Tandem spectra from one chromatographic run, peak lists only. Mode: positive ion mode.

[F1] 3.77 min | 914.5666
moz = [408.3128,391.2860,374.2769,373.2738,356.2666,355.2634,337.2518]
h = [70,57,229,999,183,771,49]

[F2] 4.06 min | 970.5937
moz = [483.3492,482.3479,464.3372,447.3092,430.3028,429.2999,412.2936,411.2895,393.2791,383.2952,367.3001,295.2413,281.2253,253.1950,213.1636,159.1168]
h = [52,220,127,111,212,772,237,999,82,61,42,53,60,116,53,47]

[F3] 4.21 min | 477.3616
moz = [423.3303,383.2953,201.1638,191.1427,187.1485,185.1326,175.1487,173.1325,161.1324,159.1170,149.1325,149.0963,147.1170,145.1012,135.1170,133.1013,131.0857,121.1013,119.0856,109.1012,107.0855,105.0701,97.0649,95.0857,93.0700,83.0494,81.0701,69.0703]
h = [420,614,584,516,888,410,632,999,871,911,503,379,935,788,575,845,434,786,816,796,859,440,396,967,521,369,927,407]

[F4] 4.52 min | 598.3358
moz = [355.2641,209.0641,208.0606,191.0529,190.0499,180.1017,163.0583,162.0551,147.0634,146.0601]
h = [66,72,731,44,479,80,76,999,53,589]

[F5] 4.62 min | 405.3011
moz = [387.2885,371.2581,370.2835,369.2787,337.2534,213.1643,207.1376,199.1478,177.1272,173.1329,161.1327,159.1167,147.1168,145.1018,135.1169,133.1010,131.0852,121.1013,119.0854,115.0753,109.1012,107.0856,95.0858,93.0700,81.0700,69.0702,67.0546,59.0609]
h = [240,188,238,999,303,230,190,189,184,191,384,506,288,193,224,224,182,353,213,272,326,202,391,194,374,171,205,183]

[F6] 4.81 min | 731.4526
moz = [489.2549,276.1182,258.1082,242.1025,215.1469,214.1438,196.1332,187.1514,186.1490,176.0656,86.0965,62.9820]
h = [74,401,44,44,106,827,420,40,392,100,999,137]

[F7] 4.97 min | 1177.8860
moz = [375.2895,358.2823,357.2791,339.2684,321.2573,221.1539,215.1796,195.1380,135.1168]
h = [67,185,999,108,41,40,50,44,43]

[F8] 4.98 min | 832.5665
moz = [441.2802,440.2773,423.2703,422.2668,379.2251,300.2607,299.2576,268.2632,155.0101,62.0605]
h = [64,327,41,243,58,182,999,64,54,220]

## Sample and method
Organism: Mus musculus
Mass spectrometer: Q Exactive
Preparation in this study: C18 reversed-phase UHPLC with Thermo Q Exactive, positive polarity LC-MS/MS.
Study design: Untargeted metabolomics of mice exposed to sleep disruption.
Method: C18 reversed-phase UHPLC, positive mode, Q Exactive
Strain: C57BL/6N
Treatment: sleep disruption (group not specified)
Data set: ONR MouseStudy
MassIVE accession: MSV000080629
